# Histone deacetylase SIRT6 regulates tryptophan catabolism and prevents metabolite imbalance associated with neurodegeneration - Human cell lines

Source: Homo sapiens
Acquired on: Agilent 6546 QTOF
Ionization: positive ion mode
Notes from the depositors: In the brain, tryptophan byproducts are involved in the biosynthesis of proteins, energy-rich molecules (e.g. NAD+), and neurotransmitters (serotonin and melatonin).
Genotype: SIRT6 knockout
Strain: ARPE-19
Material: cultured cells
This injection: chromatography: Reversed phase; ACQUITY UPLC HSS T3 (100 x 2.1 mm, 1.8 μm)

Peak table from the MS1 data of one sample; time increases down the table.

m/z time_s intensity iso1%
614.482 1056 3.0e4 37
380.336 1056 2.9e4 27
350.326 1056 2.8e4 31
628.498 1056 2.6e4 36
253.140 1056 1.9e4 -
824.526 1056 1.9e4 -
798.507 1056 1.8e4 61
672.524 1056 1.7e4 -
572.523 1056 1.7e4 -
452.393 1057 8.3e4 27
482.404 1057 7.3e4 29
438.378 1057 7.0e4 31
570.456 1057 4.7e4 36
194.117 1057 4.2e4 -
468.388 1057 3.7e4 32
512.414 1057 3.4e4 38
424.362 1057 3.3e4 28
556.440 1057 2.5e4 35
195.122 1057 1.8e4 -
658.508 1057 1.7e4 -
116.107 1058 3.4e4 -
905.718 1058 3.2e4 68
113.107 1058 2.1e4 -
957.750 1058 2.0e4 55
368.424 1058 1.6e4 -
889.744 1059 6.9e4 63
931.734 1059 5.0e4 59
272.258 1059 4.1e4 -
123.091 1059 2.6e4 -
294.239 1059 2.6e4 -
942.779 1059 2.4e4 42
916.763 1061 6.0e4 -
105.953 1061 4.1e4 -
140.076 1061 3.6e4 -
802.460 1061 2.1e4 -
826.457 1061 2.1e4 49
858.521 1061 1.6e4 -
173.201 1062 5.8e4 -
804.476 1062 5.3e4 52
834.521 1062 5.0e4 52
725.507 1062 3.8e4 55
780.479 1062 3.7e4 51
746.566 1062 2.2e4 60
803.464 1062 1.8e4 -
856.503 1062 1.7e4 55
738.502 1062 1.7e4 58
103.955 1063 8.9e4 -
261.087 1063 7.1e4 -
909.544 1063 5.4e4 52
784.511 1063 3.6e4 44
829.480 1063 3.5e4 -
504.358 1063 3.5e4 40
810.523 1063 2.3e4 49
283.069 1063 1.9e4 -
481.285 1063 1.7e4 36
859.527 1063 1.7e4 57
862.553 1063 1.7e4 55
782.494 1064 8.5e4 56
147.076 1064 7.8e4 -
330.072 1064 7.7e4 15
788.541 1064 4.6e4 44
754.533 1064 4.2e4 43
716.521 1064 3.9e4 46
690.505 1064 3.3e4 51
661.525 1064 3.0e4 50
835.665 1064 2.7e4 59
840.572 1064 2.5e4 50
836.539 1064 2.4e4 69
762.525 1064 2.3e4 -
687.542 1064 2.2e4 57
352.054 1064 2.2e4 -
742.535 1064 2.0e4 49
810.596 1064 1.8e4 52
265.111 1066 4.3e4 19
780.549 1066 3.8e4 48
752.519 1066 3.1e4 44
784.581 1066 1.9e4 51
887.561 1066 1.8e4 59
659.511 1066 1.8e4 53
222.954 1066 1.7e4 -
100.112 1067 5.6e4 -
182.961 1067 5.2e4 -
158.165 1067 2.1e4 -
258.109 1068 4.0e4 -
280.091 1068 3.3e4 -
732.551 1069 4.0e4 46
758.567 1069 3.4e4 48
639.223 1069 3.1e4 -
813.682 1069 3.0e4 71
730.536 1069 2.9e4 50
474.225 1069 1.9e4 -
788.614 1071 1.8e4 49
801.904 1072 1.4e5 81
423.742 1072 3.6e4 43
939.448 1072 3.4e4 61
211.946 1072 3.3e4 -
938.447 1072 3.1e4 -
112.519 1073 1.2e5 -
291.889 1073 9.8e4 -
101.964 1073 9.2e4 -
293.884 1073 7.9e4 -
332.915 1073 7.5e4 -
226.012 1073 6.3e4 -
334.911 1073 5.9e4 -
74.530 1073 5.6e4 -
74.032 1073 5.4e4 -
53.018 1073 4.8e4 -
380.208 1073 4.7e4 24
284.910 1073 4.0e4 21
114.016 1073 3.9e4 -
202.996 1073 3.8e4 -
94.045 1073 3.4e4 -
147.952 1073 3.3e4 -
144.957 1073 3.2e4 -
324.882 1073 2.8e4 -
295.881 1073 2.6e4 -
71.492 1073 2.5e4 -
322.886 1073 2.4e4 -
843.879 1073 2.3e4 80
336.907 1073 2.1e4 -
70.494 1073 2.1e4 -
99.512 1073 2.0e4 -
115.964 1073 1.7e4 -
424.741 1073 1.7e4 61
103.962 1073 1.7e4 -
178.949 1073 1.7e4 -
204.991 1073 1.6e4 -
257.939 1073 1.6e4 -
124.964 1074 1.4e5 -
113.016 1074 1.4e5 -
98.961 1074 1.0e5 -
174.956 1074 8.4e4 -
142.991 1074 7.2e4 -
71.990 1074 6.8e4 -
138.980 1074 5.7e4 -
176.953 1074 5.6e4 -
126.960 1074 5.5e4 -
100.956 1074 4.2e4 -
952.462 1074 3.6e4 89
126.967 1074 3.5e4 -
228.007 1074 2.1e4 -
72.990 1074 2.1e4 -
139.988 1074 2.0e4 -
114.060 1074 1.7e4 -
866.880 1074 1.7e4 94
837.914 1076 2.6e4 94
825.896 1076 2.6e4 81
534.938 1076 2.5e4 80
954.463 1076 1.7e4 -
288.891 1076 1.6e4 -
140.961 1077 1.4e5 -
195.993 1077 7.7e4 14
544.282 1077 3.6e4 83
906.924 1077 3.1e4 86
84.959 1077 2.5e4 -
829.929 1077 1.7e4 85
110.008 1078 1.1e5 -
806.935 1078 7.0e4 85
102.034 1078 5.6e4 -
171.959 1078 4.1e4 -
154.967 1078 4.1e4 -
792.917 1078 3.8e4 84
109.521 1078 3.7e4 -
814.420 1078 3.6e4 84
68.495 1078 2.7e4 -
130.521 1078 2.0e4 -
110.509 1078 2.0e4 -
800.405 1078 1.8e4 90
82.022 1079 6.2e4 -
947.953 1079 4.7e4 88
87.509 1079 3.0e4 -
83.517 1079 2.3e4 -
949.454 1079 2.1e4 42
801.451 1081 2.5e4 123
878.963 1082 8.2e4 96
184.073 1082 6.3e4 -
980.502 1082 3.7e4 100
938.464 1082 3.2e4 102
924.501 1082 3.1e4 91
811.951 1082 3.0e4 82
631.970 1082 2.0e4 88
945.952 1082 1.9e4 -
686.385 1082 1.9e4 64
654.004 1082 1.7e4 99
788.928 1082 1.6e4 -
586.312 1083 2.6e4 79
696.398 1083 2.2e4 81
910.485 1083 2.0e4 88
708.398 1083 1.9e4 80
890.962 1083 1.8e4 87
787.959 1084 1.4e5 49
797.937 1084 7.2e4 82
947.452 1084 5.0e4 81
800.949 1084 3.4e4 -
892.979 1084 3.1e4 82
789.464 1084 2.9e4 -
204.086 1084 2.4e4 -
366.139 1086 1.3e5 18
773.944 1086 7.7e4 86
787.924 1086 2.9e4 83
